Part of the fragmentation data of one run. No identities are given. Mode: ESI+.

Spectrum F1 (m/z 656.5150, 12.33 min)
| m/z | rel. int. |
|---|---|
| 133.089 | 100 |
| 639.514 | 58 |
| 89.063 | 45 |
| 415.268 | 24 |
| 89.057 | 23 |
| 219.140 | 17 |
| 415.245 | 16 |
| 177.114 | 13 |
| 117.095 | 13 |
| 656.519 | 11 |
| 225.258 | 10 |
| 640.492 | 10 |
| 169.200 | 9 |
| 313.316 | 9 |
| 327.207 | 9 |
| 265.166 | 9 |
| 113.136 | 8 |
| 198.935 | 7 |
| 314.310 | 7 |
| 473.411 | 7 |
| 596.510 | 7 |
| 638.455 | 6 |

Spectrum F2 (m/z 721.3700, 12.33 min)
| m/z | rel. int. |
|---|---|
| 399.181 | 100 |
| 474.325 | 97 |
| 647.421 | 49 |
| 601.431 | 39 |
| 698.783 | 35 |
| 315.171 | 33 |
| 392.286 | 29 |
| 674.318 | 27 |
| 541.008 | 25 |
| 703.441 | 25 |
| 312.290 | 24 |
| 661.480 | 24 |
| 247.068 | 23 |
| 305.166 | 23 |
| 324.261 | 23 |

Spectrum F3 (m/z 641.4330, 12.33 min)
| m/z | rel. int. |
|---|---|
| 612.412 | 100 |
| 441.323 | 65 |
| 209.132 | 61 |
| 463.783 | 60 |
| 612.922 | 52 |
| 133.082 | 48 |
| 340.086 | 47 |
| 576.928 | 43 |
| 601.378 | 43 |
| 71.087 | 40 |
| 199.094 | 37 |
| 266.265 | 35 |
| 378.160 | 35 |
| 529.302 | 35 |
| 554.352 | 33 |
| 252.188 | 32 |
| 417.200 | 32 |
| 377.949 | 31 |
| 491.389 | 31 |
| 529.327 | 31 |
| 472.228 | 29 |
| 605.230 | 29 |

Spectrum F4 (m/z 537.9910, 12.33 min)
| m/z | rel. int. |
|---|---|
| 370.302 | 100 |
| 503.390 | 90 |
| 462.110 | 68 |
| 282.062 | 62 |
| 457.272 | 54 |
| 502.461 | 52 |
| 335.346 | 46 |
| 457.345 | 46 |
| 74.098 | 44 |
| 342.309 | 44 |
| 257.162 | 40 |
| 421.209 | 40 |
| 471.250 | 40 |
| 177.055 | 38 |
| 430.237 | 38 |
| 497.298 | 38 |
| 284.146 | 36 |
| 368.831 | 36 |

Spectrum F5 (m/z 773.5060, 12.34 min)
| m/z | rel. int. |
|---|---|
| 773.512 | 100 |
| 605.426 | 6 |
| 157.124 | 5 |
| 139.923 | 4 |
| 524.257 | 4 |
| 345.247 | 3 |
| 526.173 | 3 |
| 270.291 | 3 |
| 130.096 | 3 |
| 761.390 | 3 |
| 191.128 | 3 |
| 212.106 | 3 |
| 680.471 | 3 |
| 429.889 | 3 |
| 421.196 | 2 |
| 608.338 | 2 |
| 729.403 | 2 |
| 759.739 | 2 |
| 764.978 | 2 |

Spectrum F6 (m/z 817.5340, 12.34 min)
| m/z | rel. int. |
|---|---|
| 817.541 | 100 |
| 647.341 | 8 |
| 789.265 | 6 |
| 220.133 | 5 |
| 715.789 | 5 |
| 675.398 | 5 |
| 772.541 | 5 |
| 435.917 | 5 |
| 610.269 | 5 |
| 398.286 | 4 |
| 461.291 | 4 |
| 472.254 | 4 |
| 297.192 | 4 |
| 393.222 | 4 |
| 742.792 | 4 |
| 759.453 | 4 |

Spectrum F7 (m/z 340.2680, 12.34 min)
| m/z | rel. int. |
|---|---|
| 181.108 | 100 |
| 213.154 | 95 |
| 271.065 | 85 |
| 268.218 | 77 |
| 210.846 | 74 |
| 186.133 | 67 |
| 282.216 | 67 |
| 299.316 | 62 |
| 95.086 | 59 |
| 285.108 | 59 |
| 149.055 | 54 |
| 176.093 | 51 |
| 87.026 | 49 |
| 94.041 | 49 |
| 158.995 | 49 |
| 227.122 | 49 |
| 302.277 | 49 |
| 171.115 | 46 |
| 269.120 | 46 |
| 284.202 | 46 |
| 299.239 | 46 |

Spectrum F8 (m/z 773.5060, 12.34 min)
| m/z | rel. int. |
|---|---|
| 773.517 | 100 |
| 92.064 | 7 |
| 644.895 | 4 |
| 253.198 | 4 |
| 538.003 | 3 |
| 745.456 | 3 |
| 433.134 | 3 |
| 594.807 | 3 |
| 606.386 | 3 |
| 690.919 | 3 |
| 756.398 | 2 |
| 355.066 | 2 |
| 532.336 | 2 |
| 145.113 | 2 |
| 167.061 | 2 |
| 675.377 | 2 |
| 175.035 | 2 |
| 505.304 | 2 |
| 728.889 | 2 |
| 167.110 | 2 |
| 587.562 | 2 |
| 631.331 | 2 |

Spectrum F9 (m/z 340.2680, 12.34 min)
| m/z | rel. int. |
|---|---|
| 189.049 | 100 |
| 201.116 | 100 |
| 211.977 | 83 |
| 229.185 | 83 |
| 95.090 | 81 |
| 209.115 | 78 |
| 294.140 | 78 |
| 177.095 | 72 |
| 252.261 | 72 |
| 163.108 | 64 |
| 170.101 | 61 |
| 126.971 | 56 |
| 151.072 | 56 |
| 242.189 | 56 |
| 322.256 | 56 |
| 323.223 | 56 |
| 70.072 | 50 |
| 212.141 | 50 |
| 326.224 | 50 |

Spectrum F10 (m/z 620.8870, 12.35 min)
| m/z | rel. int. |
|---|---|
| 117.091 | 100 |
| 249.072 | 80 |
| 109.101 | 77 |
| 602.042 | 70 |
| 117.099 | 67 |
| 199.143 | 67 |
| 404.256 | 65 |
| 417.045 | 65 |
| 144.072 | 62 |
| 280.909 | 62 |
| 133.104 | 60 |
| 175.140 | 58 |
| 356.937 | 55 |
| 466.273 | 53 |
| 483.318 | 53 |
| 262.047 | 50 |
| 323.079 | 50 |
| 324.964 | 50 |
| 219.100 | 47 |
| 252.911 | 47 |
| 326.292 | 47 |
| 570.357 | 47 |

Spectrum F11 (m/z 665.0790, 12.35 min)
| m/z | rel. int. |
|---|---|
| 625.184 | 100 |
| 349.153 | 52 |
| 490.916 | 52 |
| 50.940 | 45 |
| 474.972 | 43 |
| 225.875 | 40 |
| 445.283 | 40 |
| 462.080 | 38 |
| 524.478 | 38 |
| 544.153 | 36 |
| 203.168 | 34 |
| 215.146 | 34 |
| 627.324 | 34 |
| 655.900 | 34 |
| 272.203 | 33 |
| 409.255 | 33 |
| 490.333 | 33 |
| 541.312 | 33 |
| 625.434 | 33 |
| 265.139 | 31 |
| 366.213 | 31 |
| 635.938 | 31 |

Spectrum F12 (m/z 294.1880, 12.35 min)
| m/z | rel. int. |
|---|---|
| 223.138 | 100 |
| 135.082 | 49 |
| 208.121 | 48 |
| 210.128 | 39 |
| 79.059 | 34 |
| 201.036 | 31 |
| 234.055 | 31 |
| 213.123 | 30 |
| 116.055 | 27 |
| 123.086 | 27 |
| 137.135 | 27 |
| 95.050 | 26 |
| 155.010 | 26 |
| 165.030 | 26 |
| 209.120 | 26 |
| 211.079 | 26 |
| 224.136 | 26 |
| 261.151 | 25 |
| 264.181 | 25 |
| 106.077 | 23 |
| 129.070 | 23 |
| 177.087 | 23 |

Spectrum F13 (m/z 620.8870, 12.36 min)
| m/z | rel. int. |
|---|---|
| 547.851 | 100 |
| 594.044 | 69 |
| 496.281 | 67 |
| 437.766 | 61 |
| 59.051 | 54 |
| 602.485 | 54 |
| 404.194 | 52 |
| 471.337 | 49 |
| 609.820 | 46 |
| 212.155 | 43 |
| 449.316 | 41 |
| 538.273 | 41 |
| 590.873 | 41 |
| 115.074 | 39 |
| 208.898 | 39 |
| 249.178 | 39 |
| 563.447 | 39 |
| 581.218 | 39 |
| 603.394 | 38 |
| 393.856 | 36 |
| 178.998 | 34 |
| 395.317 | 34 |

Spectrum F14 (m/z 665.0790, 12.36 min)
| m/z | rel. int. |
|---|---|
| 524.468 | 100 |
| 545.357 | 71 |
| 603.525 | 71 |
| 109.100 | 66 |
| 294.114 | 66 |
| 606.385 | 63 |
| 161.133 | 61 |
| 240.009 | 61 |
| 467.314 | 58 |
| 342.905 | 55 |
| 381.687 | 55 |
| 467.299 | 55 |
| 115.073 | 53 |
| 410.356 | 53 |
| 519.195 | 53 |
| 555.942 | 53 |
| 264.108 | 50 |
| 408.196 | 50 |
| 432.272 | 50 |
| 566.406 | 50 |
| 608.430 | 50 |
| 621.388 | 50 |

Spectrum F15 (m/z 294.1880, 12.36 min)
| m/z | rel. int. |
|---|---|
| 223.134 | 100 |
| 159.122 | 63 |
| 280.055 | 44 |
| 105.071 | 30 |
| 266.186 | 30 |
| 201.049 | 25 |
| 91.050 | 23 |
| 177.089 | 21 |
| 279.189 | 20 |
| 280.208 | 20 |
| 119.095 | 19 |
| 207.097 | 19 |
| 93.074 | 18 |
| 209.119 | 18 |
| 195.096 | 16 |
| 236.105 | 16 |
| 240.165 | 16 |
| 251.053 | 16 |
| 281.125 | 16 |
| 223.145 | 15 |
| 153.057 | 15 |
| 165.053 | 15 |

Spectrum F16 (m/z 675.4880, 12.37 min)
| m/z | rel. int. |
|---|---|
| 647.394 | 100 |
| 261.219 | 61 |
| 424.906 | 61 |
| 101.098 | 58 |
| 308.115 | 49 |
| 282.914 | 46 |
| 208.137 | 44 |
| 618.307 | 42 |
| 663.784 | 42 |
| 633.339 | 40 |
| 113.102 | 39 |
| 459.269 | 39 |
| 521.274 | 37 |
| 629.413 | 37 |
| 658.593 | 37 |
| 541.063 | 35 |
| 599.882 | 35 |
| 358.230 | 33 |
| 488.332 | 33 |
| 550.187 | 33 |
| 587.143 | 32 |

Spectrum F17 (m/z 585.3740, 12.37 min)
| m/z | rel. int. |
|---|---|
| 399.895 | 100 |
| 578.364 | 94 |
| 585.367 | 94 |
| 215.141 | 92 |
| 527.373 | 92 |
| 390.207 | 83 |
| 477.233 | 83 |
| 484.364 | 81 |
| 528.024 | 81 |
| 417.268 | 78 |
| 249.158 | 72 |
| 447.850 | 72 |
| 474.985 | 72 |
| 346.245 | 69 |
| 393.247 | 69 |
| 542.424 | 69 |
| 316.752 | 67 |
| 387.238 | 61 |
| 295.207 | 58 |
| 465.358 | 58 |
| 517.344 | 58 |
| 184.069 | 56 |

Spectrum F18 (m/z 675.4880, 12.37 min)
| m/z | rel. int. |
|---|---|
| 642.430 | 100 |
| 149.099 | 52 |
| 151.088 | 45 |
| 215.147 | 42 |
| 563.209 | 37 |
| 251.176 | 32 |
| 559.381 | 31 |
| 471.162 | 30 |
| 632.471 | 27 |
| 658.899 | 27 |
| 502.125 | 22 |
| 607.196 | 22 |
| 639.198 | 22 |
| 238.250 | 21 |
| 308.259 | 21 |
| 519.309 | 21 |
| 619.494 | 21 |
| 275.229 | 20 |
| 471.320 | 20 |
| 506.033 | 20 |
| 601.441 | 20 |
| 191.127 | 19 |

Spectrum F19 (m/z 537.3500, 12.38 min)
| m/z | rel. int. |
|---|---|
| 224.172 | 100 |
| 413.808 | 66 |
| 496.296 | 59 |
| 497.352 | 49 |
| 467.346 | 43 |
| 409.026 | 39 |
| 235.134 | 38 |
| 431.233 | 32 |
| 73.029 | 30 |
| 339.104 | 30 |
| 203.105 | 29 |
| 374.696 | 29 |
| 474.294 | 29 |
| 249.170 | 28 |
| 282.279 | 27 |
| 454.979 | 26 |
| 338.657 | 24 |
| 405.248 | 24 |
| 517.323 | 24 |
| 99.070 | 22 |
| 350.988 | 22 |
| 423.700 | 22 |

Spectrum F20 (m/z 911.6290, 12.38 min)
| m/z | rel. int. |
|---|---|
| 911.619 | 100 |
| 879.209 | 12 |
| 445.412 | 11 |
| 690.828 | 8 |
| 830.944 | 8 |
| 648.943 | 7 |
| 657.600 | 7 |
| 729.956 | 5 |
| 839.495 | 5 |
| 868.573 | 5 |
| 514.365 | 4 |
| 577.769 | 4 |
| 852.516 | 4 |
| 533.153 | 4 |
| 612.908 | 4 |
| 633.505 | 4 |
| 709.250 | 4 |
| 775.038 | 4 |
| 779.426 | 4 |
| 902.553 | 4 |

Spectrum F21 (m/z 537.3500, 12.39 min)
| m/z | rel. int. |
|---|---|
| 537.352 | 100 |
| 71.093 | 32 |
| 511.344 | 27 |
| 401.215 | 18 |
| 283.264 | 17 |
| 269.871 | 17 |
| 308.213 | 16 |
| 260.122 | 16 |
| 80.061 | 15 |
| 234.050 | 13 |
| 503.336 | 13 |
| 241.122 | 12 |
| 256.267 | 11 |
| 311.186 | 11 |
| 404.140 | 11 |
| 132.033 | 11 |
| 371.271 | 11 |
| 477.579 | 11 |
| 105.069 | 10 |
| 497.367 | 10 |
| 501.301 | 10 |
| 97.069 | 10 |

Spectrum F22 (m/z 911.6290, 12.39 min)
| m/z | rel. int. |
|---|---|
| 911.638 | 100 |
| 587.047 | 10 |
| 877.581 | 8 |
| 412.888 | 6 |
| 870.920 | 5 |
| 731.003 | 5 |
| 477.831 | 5 |
| 655.737 | 5 |
| 781.481 | 5 |
| 808.821 | 5 |
| 277.232 | 5 |
| 742.870 | 4 |
| 842.700 | 4 |
| 713.462 | 4 |
| 830.961 | 4 |
| 866.481 | 4 |
| 869.088 | 4 |
| 872.568 | 4 |
| 147.100 | 4 |
| 316.080 | 4 |
| 807.411 | 4 |
| 831.446 | 4 |

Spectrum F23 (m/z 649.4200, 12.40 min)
| m/z | rel. int. |
|---|---|
| 259.117 | 100 |
| 209.098 | 69 |
| 421.477 | 69 |
| 609.276 | 67 |
| 313.171 | 62 |
| 287.148 | 60 |
| 626.384 | 56 |
| 111.090 | 51 |
| 365.161 | 49 |
| 209.118 | 44 |
| 487.211 | 38 |
| 612.401 | 38 |
| 314.882 | 34 |
| 546.411 | 34 |
| 435.296 | 33 |
| 589.372 | 33 |
| 327.180 | 30 |
| 327.916 | 29 |
| 94.031 | 27 |
| 260.035 | 27 |
| 302.181 | 27 |
| 331.095 | 27 |

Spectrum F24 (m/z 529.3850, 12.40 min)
| m/z | rel. int. |
|---|---|
| 142.167 | 100 |
| 385.216 | 43 |
| 228.158 | 42 |
| 273.266 | 41 |
| 489.275 | 40 |
| 263.168 | 37 |
| 301.150 | 36 |
| 96.089 | 33 |
| 265.155 | 31 |
| 281.131 | 30 |
| 501.287 | 30 |
| 441.301 | 27 |
| 489.410 | 27 |
| 179.141 | 26 |
| 369.253 | 26 |
| 463.130 | 26 |
| 511.404 | 26 |
| 520.068 | 26 |
| 191.133 | 25 |
| 285.219 | 25 |
| 399.208 | 25 |
| 437.269 | 25 |

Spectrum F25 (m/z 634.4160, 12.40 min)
| m/z | rel. int. |
|---|---|
| 577.444 | 100 |
| 423.133 | 55 |
| 585.722 | 45 |
| 261.082 | 32 |
| 297.122 | 32 |
| 494.743 | 29 |
| 594.361 | 28 |
| 605.388 | 25 |
| 372.129 | 24 |
| 530.470 | 23 |
| 145.112 | 22 |
| 408.276 | 22 |
| 546.518 | 21 |
| 557.455 | 21 |
| 602.070 | 21 |
| 207.133 | 20 |
| 409.226 | 20 |
| 379.775 | 19 |
| 593.788 | 19 |
| 632.801 | 19 |
| 147.043 | 18 |
| 272.171 | 18 |

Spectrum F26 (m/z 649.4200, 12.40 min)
| m/z | rel. int. |
|---|---|
| 649.424 | 100 |
| 443.385 | 12 |
| 567.249 | 12 |
| 505.230 | 12 |
| 613.079 | 11 |
| 380.176 | 11 |
| 181.082 | 11 |
| 495.307 | 10 |
| 632.351 | 10 |
| 577.370 | 10 |
| 631.459 | 10 |
| 325.055 | 9 |
| 317.305 | 9 |
| 398.227 | 9 |
| 465.297 | 9 |
| 604.364 | 8 |
| 608.304 | 8 |
| 378.948 | 8 |
| 478.166 | 8 |
| 166.113 | 8 |
| 248.170 | 8 |
| 236.066 | 7 |

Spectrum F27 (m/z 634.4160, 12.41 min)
| m/z | rel. int. |
|---|---|
| 244.171 | 100 |
| 136.085 | 59 |
| 335.304 | 59 |
| 567.494 | 52 |
| 364.728 | 50 |
| 135.045 | 48 |
| 393.303 | 45 |
| 335.014 | 41 |
| 619.827 | 41 |
| 406.973 | 39 |
| 457.461 | 37 |
| 487.828 | 37 |
| 243.943 | 36 |
| 281.123 | 36 |
| 305.196 | 36 |
| 464.129 | 36 |
| 377.057 | 34 |
| 592.968 | 34 |
| 230.148 | 33 |
| 503.155 | 33 |
| 595.466 | 33 |
| 216.115 | 31 |

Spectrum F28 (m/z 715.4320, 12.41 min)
| m/z | rel. int. |
|---|---|
| 715.432 | 100 |
| 117.099 | 8 |
| 396.228 | 6 |
| 705.900 | 6 |
| 117.091 | 6 |
| 569.941 | 5 |
| 431.140 | 5 |
| 615.692 | 4 |
| 135.080 | 4 |
| 546.924 | 4 |
| 378.221 | 4 |
| 386.161 | 4 |
| 233.180 | 4 |
| 316.230 | 4 |
| 337.031 | 4 |
| 708.554 | 4 |
| 365.195 | 3 |
| 458.317 | 3 |
| 580.221 | 3 |
| 228.250 | 3 |
| 233.074 | 3 |
| 413.112 | 3 |

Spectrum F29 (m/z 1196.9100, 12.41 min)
| m/z | rel. int. |
|---|---|
| 233.170 | 100 |
| 117.096 | 95 |
| 118.104 | 90 |
| 264.242 | 76 |
| 402.245 | 71 |
| 842.930 | 69 |
| 825.531 | 57 |
| 1180.879 | 55 |
| 115.070 | 50 |
| 425.297 | 50 |
| 1156.884 | 50 |
| 117.086 | 48 |
| 175.128 | 48 |
| 484.354 | 48 |
| 581.423 | 48 |
| 1114.455 | 48 |
| 1180.828 | 45 |
| 467.014 | 43 |
| 868.326 | 43 |
| 1179.825 | 43 |
| 1179.882 | 43 |

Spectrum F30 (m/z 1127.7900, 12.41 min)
| m/z | rel. int. |
|---|---|
| 1127.799 | 100 |
| 553.966 | 21 |
| 1092.620 | 16 |
| 1098.720 | 12 |
| 809.447 | 11 |
| 449.092 | 11 |
| 753.560 | 10 |
| 1035.289 | 9 |
| 838.760 | 9 |
| 1100.016 | 9 |
| 895.212 | 8 |

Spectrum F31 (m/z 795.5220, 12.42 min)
| m/z | rel. int. |
|---|---|
| 793.537 | 100 |
| 601.927 | 83 |
| 738.011 | 67 |
| 266.155 | 46 |
| 754.816 | 46 |
| 504.298 | 44 |
| 768.488 | 44 |
| 249.145 | 42 |
| 739.394 | 40 |
| 646.357 | 30 |
| 422.260 | 29 |
| 664.318 | 29 |
| 755.078 | 29 |
| 461.148 | 25 |
| 740.383 | 25 |
| 223.094 | 24 |
| 680.879 | 24 |
| 767.452 | 24 |
| 239.145 | 23 |
| 757.154 | 21 |
| 778.220 | 21 |

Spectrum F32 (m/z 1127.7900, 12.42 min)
| m/z | rel. int. |
|---|---|
| 728.457 | 100 |
| 595.774 | 77 |
| 799.856 | 73 |
| 583.851 | 67 |
| 726.930 | 67 |
| 846.723 | 67 |
| 466.368 | 63 |
| 696.871 | 63 |
| 956.781 | 63 |
| 1104.830 | 63 |
| 718.993 | 60 |
| 847.945 | 60 |
| 989.637 | 60 |

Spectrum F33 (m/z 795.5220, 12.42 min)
| m/z | rel. int. |
|---|---|
| 460.276 | 100 |
| 636.052 | 41 |
| 497.832 | 39 |
| 567.827 | 37 |
| 147.094 | 36 |
| 523.350 | 34 |
| 525.338 | 34 |
| 658.980 | 32 |
| 677.101 | 29 |
| 543.392 | 28 |
| 519.023 | 26 |
| 728.390 | 26 |
| 751.007 | 26 |
| 754.464 | 26 |
| 638.157 | 25 |
| 521.424 | 24 |

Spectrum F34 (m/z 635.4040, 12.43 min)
| m/z | rel. int. |
|---|---|
| 635.407 | 100 |
| 576.707 | 6 |
| 225.047 | 5 |
| 580.334 | 4 |
| 301.229 | 4 |
| 452.198 | 4 |
| 277.183 | 4 |
| 382.291 | 4 |
| 545.366 | 4 |
| 339.738 | 4 |
| 520.123 | 4 |
| 567.383 | 4 |
| 311.033 | 3 |
| 208.141 | 3 |
| 283.038 | 3 |
| 361.139 | 3 |
| 550.195 | 3 |
| 289.147 | 3 |
| 325.224 | 3 |
| 414.853 | 3 |
| 465.228 | 3 |
| 562.207 | 3 |

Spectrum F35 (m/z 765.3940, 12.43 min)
| m/z | rel. int. |
|---|---|
| 720.291 | 100 |
| 707.491 | 88 |
| 453.771 | 86 |
| 598.320 | 86 |
| 719.479 | 86 |
| 205.024 | 84 |
| 706.450 | 72 |
| 677.394 | 70 |
| 312.073 | 63 |
| 503.318 | 58 |
| 681.521 | 58 |
| 449.236 | 56 |
| 523.273 | 56 |
| 697.371 | 56 |
| 730.587 | 56 |
| 210.085 | 51 |
| 463.690 | 51 |
| 733.321 | 51 |
| 637.375 | 46 |
| 142.131 | 44 |
| 152.111 | 44 |
| 311.293 | 44 |

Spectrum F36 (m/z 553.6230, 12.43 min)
| m/z | rel. int. |
|---|---|
| 513.292 | 100 |
| 282.220 | 60 |
| 101.059 | 55 |
| 94.953 | 51 |
| 173.136 | 51 |
| 279.035 | 51 |
| 300.343 | 51 |
| 343.042 | 51 |
| 450.817 | 49 |
| 429.284 | 47 |
| 177.111 | 45 |
| 453.314 | 45 |
| 512.395 | 45 |
| 260.134 | 43 |
| 536.419 | 43 |
| 383.201 | 40 |
| 327.156 | 38 |
| 496.366 | 38 |
| 512.971 | 38 |

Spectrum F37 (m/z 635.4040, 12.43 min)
| m/z | rel. int. |
|---|---|
| 635.399 | 100 |
| 609.879 | 20 |
| 615.301 | 19 |
| 452.441 | 15 |
| 301.150 | 15 |
| 591.470 | 14 |
| 537.467 | 14 |
| 616.755 | 14 |
| 625.871 | 12 |
| 465.366 | 10 |
| 197.099 | 9 |
| 228.252 | 9 |
| 608.386 | 9 |
| 511.194 | 8 |
| 526.566 | 8 |
| 623.589 | 8 |
| 413.989 | 8 |
| 599.477 | 8 |
| 388.893 | 7 |
| 609.320 | 7 |
| 612.915 | 7 |
| 569.867 | 6 |

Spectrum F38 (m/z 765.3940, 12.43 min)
| m/z | rel. int. |
|---|---|
| 247.143 | 100 |
| 694.594 | 85 |
| 485.251 | 74 |
| 164.006 | 65 |
| 303.174 | 62 |
| 567.275 | 62 |
| 720.376 | 62 |
| 625.402 | 59 |
| 680.945 | 59 |
| 697.385 | 59 |
| 743.494 | 59 |
| 748.087 | 59 |
| 218.162 | 56 |
| 452.997 | 56 |
| 704.155 | 56 |
| 709.370 | 53 |
| 736.482 | 53 |

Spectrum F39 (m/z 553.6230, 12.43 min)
| m/z | rel. int. |
|---|---|
| 215.000 | 100 |
| 513.414 | 96 |
| 513.355 | 67 |
| 411.321 | 57 |
| 157.122 | 55 |
| 239.139 | 53 |
| 513.233 | 51 |
| 384.303 | 49 |
| 544.967 | 45 |
| 234.176 | 43 |
| 271.166 | 41 |
| 427.425 | 41 |
| 514.263 | 41 |
| 516.426 | 41 |
| 69.077 | 39 |
| 83.084 | 39 |
| 155.068 | 39 |
| 232.952 | 39 |
| 283.180 | 39 |
| 535.501 | 37 |
| 220.178 | 35 |
| 259.130 | 35 |

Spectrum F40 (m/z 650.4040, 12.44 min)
| m/z | rel. int. |
|---|---|
| 650.401 | 100 |
| 100.117 | 24 |
| 229.149 | 18 |
| 117.097 | 14 |
| 568.965 | 13 |
| 349.196 | 12 |
| 629.413 | 12 |
| 447.285 | 12 |
| 591.456 | 12 |
| 87.082 | 11 |
| 552.684 | 11 |
| 242.057 | 10 |
| 277.177 | 10 |
| 466.824 | 10 |
| 577.361 | 10 |

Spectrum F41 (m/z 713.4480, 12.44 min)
| m/z | rel. int. |
|---|---|
| 713.446 | 100 |
| 277.225 | 19 |
| 503.009 | 17 |
| 544.289 | 12 |
| 215.146 | 11 |
| 318.141 | 11 |
| 116.082 | 10 |
| 596.456 | 10 |
| 212.148 | 9 |
| 438.248 | 9 |
| 151.076 | 9 |
| 679.963 | 9 |
| 83.083 | 8 |
| 329.987 | 8 |
| 427.134 | 8 |
| 442.344 | 8 |
| 596.346 | 8 |
| 695.294 | 8 |
| 107.974 | 8 |
| 511.363 | 8 |
| 631.492 | 8 |
| 440.261 | 7 |

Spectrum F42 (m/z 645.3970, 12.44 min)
| m/z | rel. int. |
|---|---|
| 612.405 | 100 |
| 612.901 | 58 |
| 348.996 | 39 |
| 612.925 | 37 |
| 309.211 | 34 |
| 473.324 | 30 |
| 402.313 | 24 |
| 386.328 | 23 |
| 112.117 | 22 |
| 614.319 | 22 |
| 243.138 | 21 |
| 259.055 | 21 |
| 260.989 | 21 |
| 326.139 | 21 |
| 133.087 | 18 |
| 492.127 | 18 |
| 497.326 | 18 |
| 574.400 | 18 |
| 222.065 | 17 |
| 432.261 | 17 |
| 602.420 | 17 |
| 265.213 | 16 |

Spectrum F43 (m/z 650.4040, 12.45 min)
| m/z | rel. int. |
|---|---|
| 628.067 | 100 |
| 507.357 | 37 |
| 521.537 | 36 |
| 595.329 | 22 |
| 547.478 | 17 |
| 427.279 | 16 |
| 606.049 | 16 |
| 133.085 | 14 |
| 622.121 | 14 |
| 457.715 | 14 |
| 572.366 | 14 |
| 175.131 | 12 |
| 396.329 | 12 |
| 80.946 | 12 |
| 225.047 | 12 |
| 130.031 | 11 |
| 570.395 | 10 |

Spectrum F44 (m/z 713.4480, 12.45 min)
| m/z | rel. int. |
|---|---|
| 713.449 | 100 |
| 693.812 | 52 |
| 682.460 | 28 |
| 685.459 | 23 |
| 432.212 | 20 |
| 651.011 | 15 |
| 696.432 | 15 |
| 117.094 | 14 |
| 405.952 | 14 |
| 612.407 | 12 |
| 97.101 | 10 |
| 225.884 | 10 |
| 299.721 | 10 |
| 374.235 | 10 |
| 638.059 | 10 |
| 650.215 | 10 |
| 437.924 | 10 |
| 157.129 | 9 |
| 285.281 | 9 |
| 573.474 | 9 |
| 590.013 | 9 |
| 691.968 | 9 |

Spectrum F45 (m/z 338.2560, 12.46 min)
| m/z | rel. int. |
|---|---|
| 256.281 | 100 |
| 111.123 | 94 |
| 152.117 | 92 |
| 308.136 | 78 |
| 256.266 | 74 |
| 71.084 | 66 |
| 281.210 | 58 |
| 280.216 | 56 |
| 203.119 | 54 |
| 242.251 | 54 |
| 215.174 | 52 |
| 245.113 | 52 |
| 83.092 | 50 |
| 149.133 | 50 |
| 151.069 | 50 |
| 107.084 | 48 |
| 113.064 | 48 |
| 122.107 | 48 |
| 210.129 | 48 |
| 156.093 | 44 |
| 321.196 | 44 |
| 80.949 | 42 |

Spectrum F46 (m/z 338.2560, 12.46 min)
| m/z | rel. int. |
|---|---|
| 298.313 | 100 |
| 256.268 | 81 |
| 321.180 | 47 |
| 256.254 | 46 |
| 95.084 | 36 |
| 338.253 | 36 |
| 208.105 | 29 |
| 135.123 | 28 |
| 254.092 | 28 |
| 280.105 | 26 |
| 198.181 | 25 |
| 164.152 | 24 |
| 207.069 | 24 |
| 184.114 | 23 |
| 193.107 | 23 |
| 202.157 | 22 |
| 213.212 | 20 |
| 171.107 | 19 |
| 69.069 | 18 |
| 128.962 | 18 |
| 181.079 | 18 |
| 187.106 | 18 |

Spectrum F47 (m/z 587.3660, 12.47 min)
| m/z | rel. int. |
|---|---|
| 587.371 | 100 |
| 230.158 | 42 |
| 419.295 | 30 |
| 215.083 | 21 |
| 217.090 | 19 |
| 220.218 | 18 |
| 423.258 | 18 |
| 244.946 | 17 |
| 306.698 | 17 |
| 397.136 | 17 |
| 531.278 | 16 |
| 376.117 | 15 |
| 473.316 | 15 |
| 355.199 | 13 |
| 373.222 | 13 |
| 395.795 | 13 |
| 459.373 | 13 |
| 571.436 | 13 |
| 199.129 | 13 |
| 477.112 | 13 |
| 529.340 | 13 |
| 385.189 | 12 |

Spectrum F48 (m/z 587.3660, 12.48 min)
| m/z | rel. int. |
|---|---|
| 587.373 | 100 |
| 357.197 | 32 |
| 397.346 | 32 |
| 239.176 | 29 |
| 429.308 | 29 |
| 552.405 | 27 |
| 556.017 | 24 |
| 437.150 | 23 |
| 554.378 | 22 |
| 446.234 | 20 |
| 489.256 | 20 |
| 530.391 | 20 |
| 107.967 | 19 |
| 333.122 | 19 |
| 524.669 | 19 |
| 505.129 | 18 |
| 444.209 | 18 |
| 444.304 | 18 |
| 547.383 | 18 |
| 526.456 | 17 |
| 532.785 | 17 |
| 533.289 | 17 |

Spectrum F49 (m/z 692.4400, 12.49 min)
| m/z | rel. int. |
|---|---|
| 692.447 | 100 |
| 637.265 | 7 |
| 619.435 | 6 |
| 524.160 | 5 |
| 528.406 | 5 |
| 103.043 | 4 |
| 119.079 | 4 |
| 646.984 | 3 |
| 291.093 | 3 |
| 301.077 | 3 |
| 354.851 | 3 |
| 530.760 | 3 |
| 240.920 | 3 |
| 633.308 | 3 |
| 664.457 | 3 |
| 598.901 | 3 |
| 675.401 | 3 |

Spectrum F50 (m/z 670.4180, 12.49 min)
| m/z | rel. int. |
|---|---|
| 438.874 | 100 |
| 569.026 | 89 |
| 506.399 | 84 |
| 277.050 | 64 |
| 625.724 | 59 |
| 210.113 | 57 |
| 467.247 | 55 |
| 117.092 | 52 |
| 352.997 | 52 |
| 177.110 | 50 |
| 311.290 | 50 |
| 517.017 | 50 |
| 656.984 | 50 |
| 471.078 | 48 |
| 502.295 | 48 |
| 347.203 | 45 |
| 615.742 | 45 |
| 654.489 | 45 |
| 269.972 | 43 |
| 398.936 | 43 |
| 604.390 | 43 |
| 571.862 | 41 |

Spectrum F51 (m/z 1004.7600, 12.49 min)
| m/z | rel. int. |
|---|---|
| 1004.756 | 100 |
| 159.154 | 19 |
| 449.084 | 14 |
| 291.223 | 13 |
| 215.169 | 12 |
| 462.092 | 8 |
| 676.440 | 8 |
| 101.098 | 7 |
| 157.121 | 7 |
| 849.827 | 7 |
| 958.545 | 7 |
| 115.073 | 7 |
| 444.247 | 6 |
| 175.133 | 6 |
| 233.184 | 6 |
| 744.798 | 6 |
| 847.030 | 6 |
| 915.470 | 5 |
| 964.999 | 5 |
| 990.333 | 5 |

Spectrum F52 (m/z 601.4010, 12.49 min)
| m/z | rel. int. |
|---|---|
| 541.497 | 100 |
| 447.294 | 88 |
| 429.299 | 72 |
| 371.246 | 59 |
| 115.079 | 51 |
| 59.055 | 43 |
| 256.196 | 43 |
| 117.092 | 38 |
| 190.005 | 34 |
| 281.079 | 33 |
| 374.748 | 33 |
| 545.388 | 32 |
| 557.306 | 32 |
| 584.350 | 30 |
| 325.151 | 29 |
| 430.226 | 29 |
| 186.121 | 28 |
| 217.178 | 28 |
| 121.096 | 26 |
| 343.161 | 26 |
| 563.369 | 26 |
| 233.178 | 24 |

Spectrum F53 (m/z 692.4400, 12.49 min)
| m/z | rel. int. |
|---|---|
| 692.443 | 100 |
| 571.713 | 17 |
| 287.168 | 12 |
| 663.465 | 11 |
| 329.140 | 10 |
| 533.375 | 10 |
| 369.119 | 9 |
| 211.097 | 8 |
| 427.157 | 7 |
| 313.283 | 7 |
| 376.101 | 7 |
| 455.237 | 7 |
| 675.448 | 7 |
| 426.946 | 6 |
| 169.102 | 6 |
| 339.268 | 6 |
| 556.359 | 6 |
| 565.794 | 6 |
| 646.901 | 5 |
| 233.910 | 5 |
| 390.128 | 5 |
| 448.999 | 5 |

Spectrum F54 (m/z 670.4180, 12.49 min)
| m/z | rel. int. |
|---|---|
| 576.912 | 100 |
| 278.125 | 47 |
| 346.242 | 42 |
| 577.314 | 38 |
| 652.421 | 38 |
| 455.119 | 36 |
| 297.087 | 33 |
| 541.220 | 33 |
| 371.189 | 29 |
| 123.128 | 28 |
| 575.882 | 27 |
| 607.019 | 27 |
| 629.320 | 27 |
| 663.918 | 27 |
| 419.185 | 26 |
| 635.386 | 26 |
| 614.429 | 25 |
| 596.346 | 23 |
| 343.319 | 22 |
| 363.122 | 21 |
| 588.357 | 21 |
| 528.178 | 20 |

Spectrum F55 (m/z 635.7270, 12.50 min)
| m/z | rel. int. |
|---|---|
| 393.216 | 100 |
| 458.332 | 100 |
| 601.393 | 100 |
| 144.069 | 96 |
| 609.385 | 96 |
| 243.172 | 92 |
| 618.504 | 92 |
| 193.158 | 87 |
| 382.224 | 83 |
| 429.076 | 83 |
| 491.240 | 83 |
| 498.938 | 83 |
| 243.065 | 79 |
| 259.097 | 75 |
| 455.674 | 75 |
| 608.358 | 75 |

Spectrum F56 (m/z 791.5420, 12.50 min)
| m/z | rel. int. |
|---|---|
| 791.551 | 100 |
| 738.595 | 7 |
| 597.270 | 5 |
| 735.496 | 4 |
| 512.275 | 3 |
| 734.356 | 3 |
| 683.383 | 3 |
| 755.725 | 3 |
| 245.110 | 2 |
| 736.477 | 2 |
| 597.612 | 2 |
| 566.399 | 2 |
| 593.025 | 2 |
| 779.430 | 2 |
| 419.349 | 2 |
| 471.152 | 2 |
| 505.333 | 2 |
| 535.264 | 2 |
| 548.351 | 2 |
| 299.189 | 2 |
| 310.159 | 2 |
| 746.015 | 2 |

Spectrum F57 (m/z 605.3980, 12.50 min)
| m/z | rel. int. |
|---|---|
| 588.516 | 100 |
| 194.130 | 89 |
| 305.172 | 89 |
| 389.303 | 60 |
| 257.233 | 58 |
| 239.133 | 53 |
| 438.234 | 49 |
| 545.251 | 49 |
| 587.160 | 49 |
| 318.142 | 44 |
| 323.076 | 44 |
| 577.396 | 42 |
| 133.983 | 40 |
| 318.162 | 40 |
| 319.153 | 40 |
| 438.217 | 40 |
| 525.709 | 40 |
| 565.424 | 40 |

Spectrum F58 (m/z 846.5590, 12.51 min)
| m/z | rel. int. |
|---|---|
| 846.555 | 100 |
| 688.445 | 7 |
| 770.908 | 6 |
| 825.854 | 6 |
| 761.473 | 5 |
| 521.320 | 5 |
| 340.209 | 4 |
| 692.380 | 4 |
| 806.959 | 4 |
| 545.167 | 3 |
| 746.226 | 3 |
| 620.725 | 3 |
| 766.202 | 3 |
| 97.065 | 3 |
| 117.089 | 3 |
| 365.319 | 3 |
| 506.780 | 3 |
| 565.460 | 3 |
| 645.481 | 3 |
| 646.077 | 3 |

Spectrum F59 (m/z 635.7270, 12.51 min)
| m/z | rel. int. |
|---|---|
| 631.432 | 100 |
| 546.815 | 97 |
| 551.391 | 93 |
| 600.433 | 93 |
| 560.384 | 90 |
| 147.072 | 68 |
| 291.070 | 68 |
| 384.220 | 65 |
| 253.137 | 62 |
| 488.055 | 62 |
| 521.772 | 62 |
| 568.008 | 62 |
| 139.914 | 60 |
| 303.201 | 60 |
| 511.305 | 60 |
| 608.383 | 60 |
| 616.723 | 60 |
| 493.231 | 57 |
| 176.137 | 55 |
| 552.008 | 55 |
| 617.286 | 55 |
| 614.383 | 53 |

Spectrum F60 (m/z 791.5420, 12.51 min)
| m/z | rel. int. |
|---|---|
| 791.548 | 100 |
| 758.034 | 12 |
| 652.293 | 6 |
| 409.187 | 4 |
| 692.397 | 4 |
| 694.709 | 4 |
| 89.061 | 3 |
| 117.090 | 3 |
| 569.223 | 3 |
| 722.442 | 3 |
| 416.046 | 2 |
| 640.409 | 2 |
| 737.500 | 2 |
| 744.988 | 2 |
| 380.158 | 2 |
| 391.125 | 2 |
| 456.226 | 2 |
| 387.306 | 2 |
| 311.191 | 2 |
| 450.268 | 2 |
| 515.922 | 2 |
| 615.840 | 2 |

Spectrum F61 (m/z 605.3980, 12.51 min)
| m/z | rel. int. |
|---|---|
| 605.392 | 100 |
| 438.259 | 49 |
| 438.246 | 34 |
| 140.077 | 28 |
| 567.352 | 27 |
| 565.330 | 26 |
| 471.353 | 24 |
| 325.230 | 23 |
| 446.337 | 23 |
| 545.193 | 23 |
| 297.171 | 22 |
| 561.351 | 21 |
| 483.268 | 20 |
| 562.469 | 20 |
| 579.623 | 20 |
| 570.416 | 19 |
| 584.635 | 19 |
| 602.607 | 19 |
| 168.138 | 18 |
| 303.115 | 18 |
| 333.200 | 18 |
| 498.369 | 18 |

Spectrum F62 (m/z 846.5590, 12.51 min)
| m/z | rel. int. |
|---|---|
| 846.552 | 100 |
| 283.848 | 12 |
| 447.261 | 11 |
| 487.778 | 8 |
| 281.253 | 7 |
| 655.932 | 7 |
| 755.037 | 7 |
| 241.167 | 7 |
| 632.386 | 7 |
| 789.875 | 7 |
| 139.915 | 6 |
| 774.470 | 6 |
| 439.082 | 6 |
| 518.497 | 6 |
| 576.440 | 6 |

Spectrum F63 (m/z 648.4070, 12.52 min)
| m/z | rel. int. |
|---|---|
| 556.472 | 100 |
| 608.987 | 93 |
| 301.229 | 87 |
| 469.241 | 87 |
| 544.115 | 87 |
| 607.962 | 83 |
| 269.137 | 80 |
| 548.625 | 80 |
| 267.101 | 70 |
| 604.413 | 70 |
| 116.118 | 67 |
| 117.100 | 67 |
| 485.092 | 67 |
| 519.057 | 67 |
| 613.480 | 67 |
| 219.163 | 63 |
| 443.248 | 63 |
| 560.365 | 63 |
| 631.358 | 63 |
| 255.941 | 60 |
| 307.262 | 60 |
| 458.792 | 60 |

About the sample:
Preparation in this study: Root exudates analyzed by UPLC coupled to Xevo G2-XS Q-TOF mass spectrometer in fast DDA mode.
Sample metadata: run type: pooled QC
Data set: CoverCrop RootExudates LCMS/MS DDA
